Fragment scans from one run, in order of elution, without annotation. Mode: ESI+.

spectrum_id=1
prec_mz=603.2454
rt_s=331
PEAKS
	429.166: 8
	397.209: 8
	375.222: 10
	366.135: 36
	365.226: 8
	365.133: 100
	337.101: 8
	314.047: 8
	261.103: 32
	149.057: 8
$$$$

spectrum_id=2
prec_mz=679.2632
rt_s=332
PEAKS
	367.139: 7
	366.137: 21
	365.135: 100
	339.111: 4
	338.104: 9
	337.105: 42
$$$$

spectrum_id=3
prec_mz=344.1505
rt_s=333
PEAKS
	303.102: 4
	222.980: 4
	164.077: 16
	163.075: 100
	106.035: 4
	105.032: 46
$$$$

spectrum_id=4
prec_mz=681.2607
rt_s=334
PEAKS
	367.138: 5
	366.135: 28
	365.134: 100
	338.107: 14
	337.104: 57
$$$$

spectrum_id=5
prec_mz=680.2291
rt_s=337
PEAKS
	367.141: 4
	366.138: 23
	365.135: 100
	338.107: 17
	337.104: 52
$$$$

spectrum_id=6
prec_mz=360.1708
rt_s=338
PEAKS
	164.079: 14
	163.074: 100
	106.035: 9
	105.033: 25
$$$$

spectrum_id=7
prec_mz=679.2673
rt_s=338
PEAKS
	366.140: 29
	365.135: 100
	338.104: 15
	337.104: 41
$$$$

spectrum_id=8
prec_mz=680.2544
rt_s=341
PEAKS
	367.141: 4
	366.136: 28
	365.133: 100
	338.105: 9
	337.102: 52
$$$$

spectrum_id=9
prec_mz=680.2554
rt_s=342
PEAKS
	366.138: 20
	365.134: 100
	339.111: 6
	338.105: 12
	337.103: 36
$$$$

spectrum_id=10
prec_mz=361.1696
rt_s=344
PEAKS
	164.076: 20
	163.075: 100
	106.036: 6
	105.033: 28
$$$$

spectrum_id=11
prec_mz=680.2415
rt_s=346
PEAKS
	367.138: 5
	366.137: 23
	365.134: 100
	338.107: 13
	337.103: 49
$$$$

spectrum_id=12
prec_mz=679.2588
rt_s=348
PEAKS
	367.145: 8
	366.138: 29
	365.135: 100
	338.106: 13
	337.103: 66
$$$$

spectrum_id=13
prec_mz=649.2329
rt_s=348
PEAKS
	366.135: 14
	365.132: 12
	338.107: 12
	337.103: 100
$$$$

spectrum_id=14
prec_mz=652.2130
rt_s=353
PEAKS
	339.110: 10
	338.107: 25
	337.105: 100
$$$$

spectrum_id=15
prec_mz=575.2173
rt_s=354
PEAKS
	548.259: 9
	467.198: 8
	366.137: 27
	365.134: 100
	341.898: 11
	338.106: 10
	337.101: 52
	317.180: 10
	233.075: 26
	173.073: 9
$$$$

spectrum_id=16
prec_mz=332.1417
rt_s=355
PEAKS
	254.029: 5
	245.032: 4
	235.005: 5
	150.065: 14
	149.059: 100
	105.032: 30
$$$$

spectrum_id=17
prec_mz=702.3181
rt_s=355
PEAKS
	365.135: 100
	361.178: 4
	360.185: 4
	345.153: 6
	344.156: 9
	343.152: 29
	164.078: 12
	163.075: 59
	105.033: 32
$$$$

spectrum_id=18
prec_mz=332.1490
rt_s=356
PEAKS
	150.062: 15
	149.059: 100
	106.039: 4
	105.032: 16
$$$$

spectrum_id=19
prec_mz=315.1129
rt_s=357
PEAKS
	150.063: 12
	149.059: 100
	106.036: 4
	105.034: 18
$$$$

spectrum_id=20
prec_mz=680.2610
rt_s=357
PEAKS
	366.138: 23
	365.134: 100
	338.108: 19
	337.105: 60
$$$$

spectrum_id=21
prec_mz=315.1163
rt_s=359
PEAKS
	273.063: 8
	263.177: 6
	221.225: 4
	197.028: 7
	151.067: 11
	150.061: 18
	149.059: 100
	149.020: 7
	135.003: 7
	105.034: 20
$$$$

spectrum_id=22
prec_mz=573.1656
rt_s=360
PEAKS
	573.172: 100
	366.136: 9
	365.135: 44
	338.109: 6
	337.106: 47
	262.110: 7
	261.108: 18
	257.084: 5
	233.080: 8
	149.056: 7
$$$$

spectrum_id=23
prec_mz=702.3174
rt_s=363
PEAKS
	365.135: 100
	360.179: 7
	344.155: 7
	343.152: 37
	164.078: 9
	163.074: 73
	106.035: 5
	105.033: 27
$$$$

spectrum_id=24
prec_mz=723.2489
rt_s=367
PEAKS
	539.591: 5
	419.060: 5
	383.108: 12
	382.107: 37
	381.108: 100
	380.160: 4
	366.141: 5
	365.143: 8
	157.101: 5
	105.035: 5
$$$$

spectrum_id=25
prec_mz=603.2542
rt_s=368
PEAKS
	541.242: 6
	490.193: 6
	367.139: 7
	366.138: 20
	365.135: 100
	343.108: 6
	315.052: 6
	261.108: 14
	163.073: 8
	105.069: 5
$$$$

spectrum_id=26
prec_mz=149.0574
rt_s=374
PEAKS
	149.060: 100
	146.993: 7
	145.018: 8
	131.998: 5
	130.005: 6
	113.962: 7
	106.034: 6
	105.032: 29
$$$$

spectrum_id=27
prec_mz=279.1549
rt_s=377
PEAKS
	205.084: 5
	150.026: 13
	149.023: 100
	121.027: 15
$$$$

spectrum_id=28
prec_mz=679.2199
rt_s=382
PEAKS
	367.144: 7
	366.138: 33
	365.135: 100
	338.107: 13
	337.104: 53
$$$$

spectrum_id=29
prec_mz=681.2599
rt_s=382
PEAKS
	367.138: 4
	366.138: 21
	365.134: 100
	339.109: 11
	338.105: 23
	337.103: 48
$$$$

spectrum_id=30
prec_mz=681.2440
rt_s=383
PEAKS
	367.135: 5
	366.139: 19
	365.134: 100
	338.107: 19
	337.103: 52
$$$$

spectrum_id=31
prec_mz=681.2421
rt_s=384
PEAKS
	367.137: 6
	366.136: 17
	365.133: 100
	339.110: 5
	338.106: 13
	337.105: 53
$$$$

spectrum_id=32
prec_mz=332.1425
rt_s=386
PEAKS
	211.969: 4
	150.059: 14
	149.059: 100
	105.032: 30
$$$$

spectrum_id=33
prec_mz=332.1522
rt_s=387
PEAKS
	311.284: 5
	278.063: 5
	239.112: 5
	206.039: 5
	151.061: 7
	150.061: 13
	149.117: 5
	149.060: 100
	114.056: 6
	105.033: 29
$$$$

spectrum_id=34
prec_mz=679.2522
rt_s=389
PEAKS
	564.550: 4
	367.146: 6
	366.137: 34
	365.133: 100
	338.107: 18
	337.104: 79
$$$$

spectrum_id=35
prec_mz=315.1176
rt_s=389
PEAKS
	295.952: 7
	283.165: 5
	270.062: 5
	257.004: 7
	255.922: 6
	202.954: 7
	150.061: 12
	149.059: 100
	140.941: 5
	105.034: 29
$$$$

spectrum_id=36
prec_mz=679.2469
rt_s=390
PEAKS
	366.137: 22
	365.135: 100
	338.105: 7
	337.102: 52
$$$$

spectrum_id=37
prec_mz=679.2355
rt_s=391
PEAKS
	367.149: 7
	366.137: 38
	365.134: 100
	339.104: 8
	338.108: 15
	337.102: 67
$$$$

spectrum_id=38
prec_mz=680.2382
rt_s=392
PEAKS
	367.142: 5
	366.138: 16
	365.134: 100
	338.105: 7
	337.102: 48
$$$$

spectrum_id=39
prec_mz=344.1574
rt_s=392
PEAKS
	309.207: 6
	286.056: 6
	262.058: 7
	244.905: 7
	172.986: 6
	164.078: 20
	163.131: 7
	163.074: 100
	110.956: 6
	105.033: 58
$$$$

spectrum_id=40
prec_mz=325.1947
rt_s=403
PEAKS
	325.196: 100
	323.179: 10
	322.795: 7
	309.099: 6
	305.248: 7
	296.297: 6
	288.235: 6
	269.141: 6
	267.252: 8
	215.062: 6
$$$$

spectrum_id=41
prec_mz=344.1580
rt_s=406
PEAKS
	301.147: 6
	299.090: 6
	261.109: 11
	164.078: 18
	163.075: 100
	149.056: 7
	119.085: 6
	106.035: 10
	105.033: 47
	81.966: 6
$$$$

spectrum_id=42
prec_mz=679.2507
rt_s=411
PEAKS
	367.141: 5
	366.137: 19
	365.135: 100
	338.106: 8
	337.103: 60
$$$$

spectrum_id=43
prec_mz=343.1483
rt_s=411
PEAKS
	265.144: 5
	257.071: 6
	249.186: 5
	248.023: 6
	164.078: 12
	163.074: 100
	130.931: 7
	107.960: 7
	106.038: 9
	105.032: 34
$$$$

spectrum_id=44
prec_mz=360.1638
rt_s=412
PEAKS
	164.079: 15
	163.075: 100
	106.035: 8
	105.034: 33
$$$$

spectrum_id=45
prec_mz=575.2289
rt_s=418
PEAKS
	366.141: 19
	365.134: 52
	359.093: 8
	338.098: 15
	337.105: 100
	291.116: 9
	262.103: 8
	261.104: 14
	215.045: 12
	177.084: 8
$$$$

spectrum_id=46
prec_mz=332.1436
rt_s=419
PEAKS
	150.061: 15
	149.059: 100
	107.039: 5
	105.033: 13
$$$$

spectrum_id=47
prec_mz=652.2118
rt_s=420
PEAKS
	339.105: 10
	338.104: 19
	337.104: 100
$$$$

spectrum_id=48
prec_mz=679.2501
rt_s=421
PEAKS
	367.139: 6
	366.138: 28
	365.135: 100
	338.108: 15
	337.103: 56
$$$$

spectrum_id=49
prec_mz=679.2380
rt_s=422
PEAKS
	367.140: 7
	366.139: 25
	365.134: 100
	338.109: 13
	337.102: 63
$$$$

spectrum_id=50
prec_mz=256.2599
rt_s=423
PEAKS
	256.262: 100
	221.159: 6
	209.202: 7
	206.133: 7
	163.074: 51
	139.108: 8
	137.094: 7
	118.091: 7
	106.040: 7
	105.032: 15
$$$$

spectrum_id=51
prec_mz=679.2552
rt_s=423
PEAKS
	366.141: 26
	365.134: 100
	338.106: 15
	337.104: 56
$$$$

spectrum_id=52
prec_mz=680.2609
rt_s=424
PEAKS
	367.142: 5
	366.137: 26
	365.134: 100
	338.107: 10
	337.103: 66
$$$$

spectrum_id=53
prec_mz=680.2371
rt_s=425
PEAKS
	367.142: 6
	366.138: 23
	365.134: 100
	338.106: 7
	337.103: 49
$$$$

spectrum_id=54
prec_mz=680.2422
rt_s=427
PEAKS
	366.136: 17
	365.134: 100
	338.108: 15
	337.103: 53
$$$$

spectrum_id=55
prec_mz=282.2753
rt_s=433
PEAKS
	282.277: 100
	265.252: 32
	248.243: 30
	247.240: 43
	137.132: 17
	135.116: 24
	128.106: 20
	121.101: 20
	100.075: 21
	95.085: 19
$$$$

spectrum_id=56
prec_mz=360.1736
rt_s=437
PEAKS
	164.077: 13
	163.074: 100
	105.033: 47
$$$$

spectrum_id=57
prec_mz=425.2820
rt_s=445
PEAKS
	425.285: 100
	423.142: 12
	409.382: 8
	385.305: 8
	371.990: 8
	367.147: 9
	365.134: 30
	248.079: 10
	234.086: 8
	111.058: 10
$$$$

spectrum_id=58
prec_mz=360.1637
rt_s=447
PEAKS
	164.076: 19
	163.075: 100
	105.033: 36
$$$$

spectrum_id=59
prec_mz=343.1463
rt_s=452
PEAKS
	341.272: 4
	164.079: 18
	163.075: 100
	157.124: 5
	105.034: 23
$$$$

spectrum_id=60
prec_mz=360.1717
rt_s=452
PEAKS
	164.079: 15
	163.074: 100
	106.036: 6
	105.034: 40
$$$$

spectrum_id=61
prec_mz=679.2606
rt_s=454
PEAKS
	367.142: 4
	366.138: 35
	365.135: 100
	338.107: 17
	337.104: 52
$$$$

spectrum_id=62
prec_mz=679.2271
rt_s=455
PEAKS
	367.142: 6
	366.139: 29
	365.135: 100
	338.106: 14
	337.103: 65
$$$$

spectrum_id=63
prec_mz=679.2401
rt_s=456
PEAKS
	367.145: 9
	366.138: 22
	365.135: 100
	338.105: 10
	337.103: 61
$$$$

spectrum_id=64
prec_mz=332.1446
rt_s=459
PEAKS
	295.178: 7
	186.884: 5
	167.104: 4
	165.016: 5
	150.061: 23
	149.987: 4
	149.058: 100
	106.037: 6
	105.076: 6
	105.032: 28
$$$$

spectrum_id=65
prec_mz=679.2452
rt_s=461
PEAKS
	366.137: 26
	365.135: 100
	338.107: 11
	337.103: 53
$$$$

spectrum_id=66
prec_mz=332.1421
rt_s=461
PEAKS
	289.943: 4
	264.032: 5
	259.170: 5
	209.118: 4
	183.117: 4
	150.063: 12
	149.059: 100
	106.042: 4
	105.032: 24
	90.901: 5
$$$$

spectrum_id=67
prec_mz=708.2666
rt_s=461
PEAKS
	367.140: 10
	366.133: 21
	365.135: 100
$$$$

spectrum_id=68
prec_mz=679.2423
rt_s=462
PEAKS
	367.143: 7
	366.138: 28
	365.135: 100
	338.107: 12
	337.104: 73
$$$$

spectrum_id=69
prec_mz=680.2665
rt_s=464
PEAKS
	367.141: 4
	366.137: 27
	365.133: 100
	338.110: 8
	337.104: 54
$$$$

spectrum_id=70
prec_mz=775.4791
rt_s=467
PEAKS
	651.776: 8
	552.984: 7
	482.866: 8
	379.776: 7
	366.138: 31
	365.136: 100
	321.133: 7
	217.193: 8
	177.111: 7
	163.114: 9
$$$$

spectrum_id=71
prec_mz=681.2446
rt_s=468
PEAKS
	367.142: 6
	366.137: 24
	365.134: 100
	338.106: 15
	337.103: 56
$$$$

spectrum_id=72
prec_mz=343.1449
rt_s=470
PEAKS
	326.241: 5
	279.969: 5
	165.084: 5
	164.076: 11
	163.075: 100
	105.032: 31
$$$$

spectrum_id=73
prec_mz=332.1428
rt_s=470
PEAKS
	150.060: 12
	149.059: 100
	105.033: 16
$$$$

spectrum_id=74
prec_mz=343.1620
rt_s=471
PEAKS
	341.083: 9
	285.011: 9
	267.100: 9
	256.896: 9
	207.176: 9
	164.078: 17
	163.074: 100
	147.121: 9
	108.047: 10
	105.032: 56
$$$$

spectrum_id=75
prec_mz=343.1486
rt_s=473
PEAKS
	334.109: 7
	310.278: 5
	301.136: 5
	265.147: 6
	164.079: 11
	163.074: 100
	155.109: 6
	106.036: 9
	105.033: 35
	75.061: 7
$$$$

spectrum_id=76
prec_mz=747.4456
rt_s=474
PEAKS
	744.581: 9
	616.691: 8
	434.259: 8
	366.142: 11
	339.114: 9
	338.105: 31
	337.103: 100
	203.164: 8
	197.111: 8
	181.078: 8
$$$$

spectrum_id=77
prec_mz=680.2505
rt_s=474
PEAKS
	367.142: 8
	366.137: 27
	365.135: 100
	338.104: 11
	337.104: 53
$$$$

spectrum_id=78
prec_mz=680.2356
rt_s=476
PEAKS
	366.138: 24
	365.135: 100
	338.108: 15
	337.105: 66
$$$$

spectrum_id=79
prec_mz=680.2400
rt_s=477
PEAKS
	366.138: 26
	365.134: 100
	338.107: 21
	337.104: 55
$$$$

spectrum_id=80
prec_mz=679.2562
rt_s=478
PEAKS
	367.140: 9
	366.137: 38
	365.134: 100
	338.107: 18
	337.103: 56
$$$$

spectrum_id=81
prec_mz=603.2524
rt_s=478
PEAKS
	552.896: 6
	366.140: 29
	365.136: 100
	337.098: 12
	336.246: 7
	265.121: 6
	263.115: 6
	262.116: 9
	261.110: 17
	260.179: 6
$$$$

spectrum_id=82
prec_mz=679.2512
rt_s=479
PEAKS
	366.137: 31
	365.134: 100
	338.105: 13
	337.103: 64
$$$$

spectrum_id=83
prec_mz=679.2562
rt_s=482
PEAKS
	367.142: 5
	366.137: 33
	365.135: 100
	338.104: 12
	337.104: 55
$$$$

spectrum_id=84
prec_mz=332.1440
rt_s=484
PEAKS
	330.319: 5
	330.174: 5
	329.225: 5
	296.897: 6
	279.161: 5
	150.063: 11
	149.059: 100
	133.092: 5
	111.044: 6
	105.033: 38
$$$$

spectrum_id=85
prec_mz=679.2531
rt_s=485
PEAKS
	367.140: 5
	366.139: 20
	365.134: 100
	338.108: 10
	337.103: 51
$$$$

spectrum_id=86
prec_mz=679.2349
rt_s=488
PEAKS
	367.140: 4
	366.138: 26
	365.135: 100
	338.105: 11
	337.103: 55
$$$$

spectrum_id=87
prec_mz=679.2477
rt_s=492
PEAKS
	367.143: 5
	366.138: 26
	365.136: 100
	338.106: 15
	337.104: 56
$$$$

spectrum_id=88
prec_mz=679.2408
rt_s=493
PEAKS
	366.138: 21
	365.135: 100
	338.106: 16
	337.102: 42
$$$$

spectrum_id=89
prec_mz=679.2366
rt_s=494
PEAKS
	366.137: 20
	365.135: 100
	338.108: 8
	337.105: 56
$$$$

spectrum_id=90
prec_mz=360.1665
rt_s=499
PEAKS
	164.077: 12
	163.074: 100
	105.032: 24
$$$$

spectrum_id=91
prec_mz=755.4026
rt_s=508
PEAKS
	753.547: 6
	751.609: 5
	405.316: 6
	367.142: 6
	366.138: 29
	365.135: 100
	337.107: 7
	137.097: 4
	115.109: 4
$$$$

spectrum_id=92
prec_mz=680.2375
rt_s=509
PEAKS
	366.137: 32
	365.134: 100
	339.104: 5
	338.109: 13
	337.103: 70
$$$$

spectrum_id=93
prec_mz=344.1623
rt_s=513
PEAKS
	301.141: 9
	291.227: 9
	261.108: 17
	193.159: 8
	164.076: 11
	163.074: 100
	141.109: 10
	132.991: 9
	106.032: 8
	105.032: 52
$$$$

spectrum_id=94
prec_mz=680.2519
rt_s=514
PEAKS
	366.138: 18
	365.134: 100
	338.107: 8
	337.103: 43
$$$$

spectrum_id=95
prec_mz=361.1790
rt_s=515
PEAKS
	164.078: 12
	163.074: 100
	106.036: 12
	105.032: 40
$$$$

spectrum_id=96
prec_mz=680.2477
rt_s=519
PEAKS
	367.139: 4
	366.138: 25
	365.135: 100
	338.108: 9
	337.103: 54
$$$$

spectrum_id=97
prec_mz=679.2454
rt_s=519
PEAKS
	366.138: 23
	365.134: 100
	338.107: 12
	337.103: 65
	283.261: 5
$$$$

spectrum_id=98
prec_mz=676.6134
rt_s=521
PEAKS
	676.615: 8
	366.139: 21
	365.135: 100
	338.109: 8
	337.103: 72
	283.260: 8
	105.031: 4
$$$$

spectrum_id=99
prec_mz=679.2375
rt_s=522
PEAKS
	367.141: 5
	366.138: 25
	365.135: 100
	338.107: 12
	337.103: 57
$$$$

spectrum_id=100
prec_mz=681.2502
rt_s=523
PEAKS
	367.137: 4
	366.139: 30
	365.135: 100
	338.106: 13
	337.103: 49
$$$$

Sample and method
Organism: Homo sapiens
MS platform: maXis
Preparation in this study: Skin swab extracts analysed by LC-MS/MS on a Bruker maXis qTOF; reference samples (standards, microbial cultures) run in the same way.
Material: skin swab
Title: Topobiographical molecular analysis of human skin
